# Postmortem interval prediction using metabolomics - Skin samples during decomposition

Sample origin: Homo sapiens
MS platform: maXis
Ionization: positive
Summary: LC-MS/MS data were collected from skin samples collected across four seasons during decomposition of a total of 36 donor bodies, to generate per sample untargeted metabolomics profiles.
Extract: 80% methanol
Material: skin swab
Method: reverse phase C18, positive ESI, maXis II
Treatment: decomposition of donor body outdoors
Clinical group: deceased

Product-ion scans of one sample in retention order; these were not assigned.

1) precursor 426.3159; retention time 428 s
# ProductMz,int
424.344,77.1
424.284,25.1
423.335,29.4
407.333,30.0
394.297,34.1
389.273,24.3
355.211,56.9
299.145,73.6
293.216,28.6
281.127,50.1
257.269,30.8
256.262,55.0
225.076,100.0
207.071,54.5
197.077,56.2
179.072,79.3
175.093,36.8
162.075,75.7
153.098,34.1
151.113,27.0
144.067,47.7
109.100,25.3

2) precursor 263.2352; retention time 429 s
# ProductMz,int
261.212,17.8
245.228,100.0
217.187,24.0
217.109,21.5
186.933,6.2
175.151,40.1
161.127,21.5
149.136,47.9
138.141,28.5
126.086,18.2
124.135,14.9
121.104,35.5
120.087,25.6
111.077,35.1
109.105,19.0
107.088,20.3
99.069,21.1
95.083,21.1
91.056,23.2

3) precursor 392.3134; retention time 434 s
# ProductMz,int
392.309,100.0
377.322,7.9
376.268,7.8
375.357,7.5
346.318,6.4
301.221,6.3
294.256,8.6
279.219,6.9
277.212,9.3
263.210,8.9
229.199,6.0
193.119,7.1
184.106,5.9
183.120,6.3
183.061,6.2
177.106,5.9
151.116,7.2
141.067,7.4
123.092,6.3
115.077,5.9
100.107,8.7
99.087,7.9

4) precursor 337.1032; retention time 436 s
# ProductMz,int
337.102,100.0
335.254,6.9
335.199,4.1
329.203,3.3
319.269,4.1
319.173,3.3
318.206,4.2
308.271,4.6
293.213,3.3
251.160,3.6
240.228,2.9
203.159,3.8
197.118,3.1
175.150,4.5
171.132,2.8
171.094,3.8
163.115,2.8
110.109,4.9
109.103,5.2
99.082,3.1
97.077,3.5
83.078,3.2

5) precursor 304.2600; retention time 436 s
# ProductMz,int
304.258,100.0
302.242,5.6
297.125,7.0
287.204,7.2
270.251,3.6
263.160,5.5
249.182,4.8
221.123,2.0
220.161,8.2
211.211,8.5
201.155,4.1
191.992,4.8
188.126,5.5
161.097,5.6
146.083,8.2
145.088,18.0
144.104,7.0
135.123,6.2
93.075,4.7

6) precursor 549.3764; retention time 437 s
# ProductMz,int
549.375,100.0
547.401,22.8
547.357,43.4
547.302,7.0
546.404,9.6
534.347,6.7
532.396,10.2
531.370,19.7
337.240,6.9
337.100,11.4
321.273,7.4
277.215,8.4
271.154,23.2
268.162,7.7
268.137,10.4
252.167,7.8
248.132,7.1
236.171,6.9
229.134,9.2
213.114,7.8
179.070,6.6
163.141,7.6

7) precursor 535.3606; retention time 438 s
# ProductMz,int
533.422,20.3
533.357,31.4
533.230,16.8
532.393,31.4
520.356,14.6
518.418,26.4
517.394,23.3
515.379,19.3
337.256,16.8
309.229,14.8
298.143,56.6
267.154,30.8
257.144,15.0
253.190,20.7
251.121,22.1
249.150,14.6
240.167,16.6
207.131,100.0
207.100,60.6
165.083,24.5
163.072,17.2
162.059,14.2

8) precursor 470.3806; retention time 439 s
# ProductMz,int
470.383,5.3
468.363,10.1
468.275,5.5
455.339,5.7
343.140,5.9
339.287,17.1
299.279,23.4
298.274,100.0
298.205,5.9
296.216,6.4
287.064,6.4
280.255,12.9
280.218,6.2
279.233,7.5
265.263,4.5
231.015,5.4
189.104,6.4
188.128,8.9
170.120,4.8
163.113,6.7
155.105,4.4
154.126,15.0

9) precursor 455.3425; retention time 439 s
# ProductMz,int
455.348,100.0
453.332,35.9
439.353,24.8
437.339,20.4
436.362,14.0
436.343,18.1
435.348,19.3
421.333,17.2
411.287,13.2
352.265,13.9
295.224,38.9
279.228,17.7
277.217,41.8
202.149,15.0
187.145,16.8
174.120,17.7
173.117,19.1
168.141,33.0
116.074,16.4
115.037,13.7
107.084,17.7
98.058,34.9

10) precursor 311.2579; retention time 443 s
# ProductMz,int
311.254,58.9
309.276,31.9
295.227,32.3
293.197,100.0
279.234,29.4
279.163,29.8
277.218,31.4
276.200,33.5
275.197,38.7
268.268,30.2
264.235,48.8
261.221,47.6
237.228,33.1
235.201,50.8
233.208,31.4
195.105,31.1
189.164,35.5
179.178,58.9
139.103,32.3
137.101,50.0
133.100,29.8
109.103,46.4

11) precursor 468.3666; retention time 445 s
# ProductMz,int
466.360,12.6
453.319,13.0
336.285,12.2
297.233,12.4
295.225,19.4
279.229,20.0
278.211,8.2
277.240,8.2
277.211,14.6
263.238,9.4
215.126,15.1
213.147,9.0
189.111,20.1
188.129,67.4
185.110,8.7
179.144,8.2
171.112,9.7
167.110,7.9
155.112,26.7
154.123,100.0
133.105,10.8
81.070,8.2

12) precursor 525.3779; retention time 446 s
# ProductMz,int
523.393,20.9
523.351,30.6
523.294,48.2
522.396,43.1
522.303,21.9
509.376,19.6
508.334,24.5
507.358,100.0
339.280,24.5
337.267,33.7
337.213,21.2
261.223,26.3
247.143,31.9
245.139,37.7
229.142,76.5
227.123,48.5
210.190,30.1
167.082,21.9
164.111,20.7
159.117,25.5
125.100,22.4
113.024,23.2

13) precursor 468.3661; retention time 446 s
# ProductMz,int
466.371,22.8
466.332,24.6
466.303,34.1
453.353,65.5
453.304,34.1
448.295,32.7
434.332,27.5
296.218,28.9
295.227,33.9
293.214,28.4
279.195,39.3
277.220,26.0
245.222,33.4
217.137,22.4
215.130,29.8
188.126,66.2
171.145,21.7
155.126,46.3
154.122,100.0
135.117,27.5
119.075,26.9
107.090,25.0

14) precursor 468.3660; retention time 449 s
# ProductMz,int
468.373,9.2
466.330,9.2
465.348,14.9
451.346,8.3
297.242,13.3
295.212,9.6
293.208,31.9
279.232,17.3
279.203,16.4
245.227,14.2
189.133,16.3
189.110,8.9
188.128,100.0
188.092,13.2
173.121,9.8
172.132,9.9
155.125,12.8
155.110,20.8
154.125,61.5
125.097,12.4
111.078,12.4
97.097,8.7

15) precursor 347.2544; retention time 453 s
# ProductMz,int
347.250,100.0
345.707,0.8
345.322,2.7
330.278,2.5
329.192,2.3
245.187,2.5
244.249,1.4
209.114,5.0
193.069,1.1
173.115,2.2
164.079,2.6
155.102,3.4
149.095,3.3
106.049,2.9
100.988,3.1
91.058,2.0

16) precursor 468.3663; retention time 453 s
# ProductMz,int
468.371,52.9
466.368,35.3
466.260,23.3
451.352,29.7
449.384,22.0
448.381,35.0
403.294,20.5
298.272,25.1
293.196,31.7
277.213,25.3
263.233,25.6
245.231,23.5
214.140,19.9
207.081,31.0
201.152,25.1
188.126,100.0
184.136,23.5
169.123,20.7
166.093,28.4
155.107,25.6
154.123,84.4
125.100,37.6

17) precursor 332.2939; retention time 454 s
# ProductMz,int
332.290,100.0
330.280,4.0
314.230,3.3
313.275,4.6
299.280,2.6
299.248,9.4
253.209,3.5
235.236,3.0
218.144,4.0
211.209,2.7
206.121,3.5
175.092,3.5
174.115,3.5
171.118,3.0
166.126,4.5
162.097,3.9
141.167,3.2
122.098,14.6
122.066,5.9
111.009,4.3
107.081,4.6
105.068,13.9

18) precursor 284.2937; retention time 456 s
# ProductMz,int
284.290,100.0
282.277,14.6
265.253,10.1
265.221,8.3
264.237,5.4
249.147,4.5
247.239,11.9
243.224,6.4
242.253,5.2
196.169,4.1
195.172,7.1
181.157,4.1
177.151,6.7
143.102,7.5
136.126,5.4
114.094,7.3
112.090,6.2
111.118,6.3
109.097,5.9
108.089,5.4
97.064,4.8
86.062,4.4

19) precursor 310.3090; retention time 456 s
# ProductMz,int
310.307,100.0
308.297,6.8
308.177,5.3
293.210,17.1
292.195,8.2
291.193,12.4
275.198,9.6
264.243,4.9
261.223,4.8
233.216,4.6
207.180,4.7
199.171,5.0
183.102,4.5
173.111,5.3
171.102,5.1
170.148,10.8
168.169,4.6
157.079,4.4
139.110,4.5
125.105,6.9
99.045,4.6
95.088,13.8

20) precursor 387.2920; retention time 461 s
# ProductMz,int
385.295,7.1
368.354,4.1
330.251,6.0
294.293,4.7
237.222,5.0
232.163,7.5
227.123,4.9
213.079,3.9
202.158,5.0
181.126,4.4
148.054,4.9
126.061,5.5
124.029,4.4
123.049,100.0
123.029,23.7
116.105,5.5
107.902,4.3
106.043,16.1
105.036,47.5
105.003,6.2
91.019,5.3
85.073,4.8

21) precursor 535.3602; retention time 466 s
# ProductMz,int
535.358,100.0
533.368,21.1
533.234,6.1
407.352,8.0
377.259,12.1
338.343,5.7
295.262,5.7
265.267,6.5
251.206,8.6
251.164,9.7
249.244,5.6
239.124,7.8
239.093,8.7
237.198,6.1
237.175,9.8
225.054,6.1
222.213,5.5
207.126,5.5
169.169,6.3
161.118,10.9
141.103,5.7
99.081,5.8

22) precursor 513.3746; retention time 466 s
# ProductMz,int
511.376,20.6
511.296,25.1
497.368,24.3
496.371,58.3
496.336,34.5
495.361,100.0
495.309,19.6
494.364,22.1
477.366,20.8
353.296,20.2
352.288,61.5
340.269,19.8
339.286,47.7
295.249,17.2
278.246,17.2
265.247,20.6
231.122,82.6
230.126,19.2
229.137,21.3
214.113,41.3
213.114,79.6
184.174,22.6

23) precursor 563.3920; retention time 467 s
# ProductMz,int
563.391,73.2
561.458,12.1
561.410,21.0
547.514,11.7
530.495,11.4
529.504,11.1
306.201,10.2
299.148,8.2
298.138,60.9
284.293,39.1
283.264,63.0
277.215,9.6
267.154,30.4
266.247,11.8
265.252,59.9
251.123,37.0
249.145,14.6
247.241,20.5
208.137,13.7
207.135,100.0
165.090,8.6
95.086,8.0

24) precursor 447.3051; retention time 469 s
# ProductMz,int
445.362,8.0
445.304,4.4
445.233,7.7
428.293,6.4
427.326,7.5
427.275,5.7
413.310,5.0
387.245,6.1
315.103,4.4
304.236,9.7
303.228,100.0
303.155,9.0
299.243,4.4
263.227,4.4
235.176,4.8
204.135,6.5
184.116,5.3
168.109,4.4
167.062,11.7
166.103,6.3
165.087,4.6
163.114,4.5

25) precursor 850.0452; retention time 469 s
# ProductMz,int
850.042,30.9
848.495,5.3
847.644,4.6
847.552,7.2
809.002,15.6
807.997,100.0
807.875,7.2
807.767,4.7
695.996,7.4
675.988,12.7
675.948,6.0
655.982,6.3
655.942,7.8
569.413,9.5
543.953,5.4
391.938,4.3
359.945,10.7
339.944,4.2
337.940,5.1
299.925,6.2
296.199,4.3
245.939,4.9

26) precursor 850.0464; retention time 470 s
# ProductMz,int
850.056,52.5
848.498,20.7
847.623,17.8
847.555,17.4
847.523,19.6
809.007,14.4
808.001,100.0
807.929,34.8
655.970,12.5
537.366,15.0
536.345,12.5
521.350,12.5
365.133,17.6
338.224,12.4
319.216,14.6
313.216,12.6
295.232,13.0
293.212,18.5
279.210,12.5
263.229,12.9
208.131,15.3
173.111,12.1

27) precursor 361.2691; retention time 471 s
# ProductMz,int
359.285,36.8
344.174,19.0
341.314,15.3
339.216,9.8
315.217,16.6
293.245,33.1
291.266,31.9
288.201,34.3
267.257,9.2
264.193,36.8
239.124,33.1
238.155,27.0
234.143,18.4
199.145,19.6
189.106,31.3
163.074,100.0
106.082,39.9
96.025,48.5

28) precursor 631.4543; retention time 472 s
# ProductMz,int
631.452,100.0
629.452,39.1
628.450,19.2
615.459,9.1
613.473,9.8
458.297,10.0
353.268,9.3
349.232,10.8
337.242,11.6
337.199,8.0
336.211,7.8
335.213,14.7
334.258,9.2
333.206,9.7
319.246,7.8
319.216,9.6
301.236,10.7
295.232,7.8
189.161,7.8
189.053,8.4
171.119,10.9
141.081,11.2

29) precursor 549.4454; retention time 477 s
# ProductMz,int
547.454,18.8
547.395,48.7
547.306,21.4
531.421,25.4
530.408,18.1
309.212,20.9
298.254,18.4
296.227,26.6
295.229,100.0
279.237,45.7
278.219,35.3
277.212,70.1
269.208,39.1
251.191,22.4
237.216,46.8
235.210,26.3
221.117,22.8
195.138,27.0
189.111,23.8
179.141,21.7
173.122,21.4
95.085,21.6

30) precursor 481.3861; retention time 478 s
# ProductMz,int
479.336,100.0
479.297,52.5
466.364,25.9
464.387,23.9
422.229,21.6
293.215,49.8
280.210,34.0
279.227,25.9
273.222,25.1
268.228,25.9
256.155,22.4
251.201,20.5
247.220,20.1
240.197,20.1
229.070,19.3
222.152,23.2
198.106,29.3
193.084,24.7
169.085,28.6
165.069,20.8
156.106,28.2
126.090,20.1
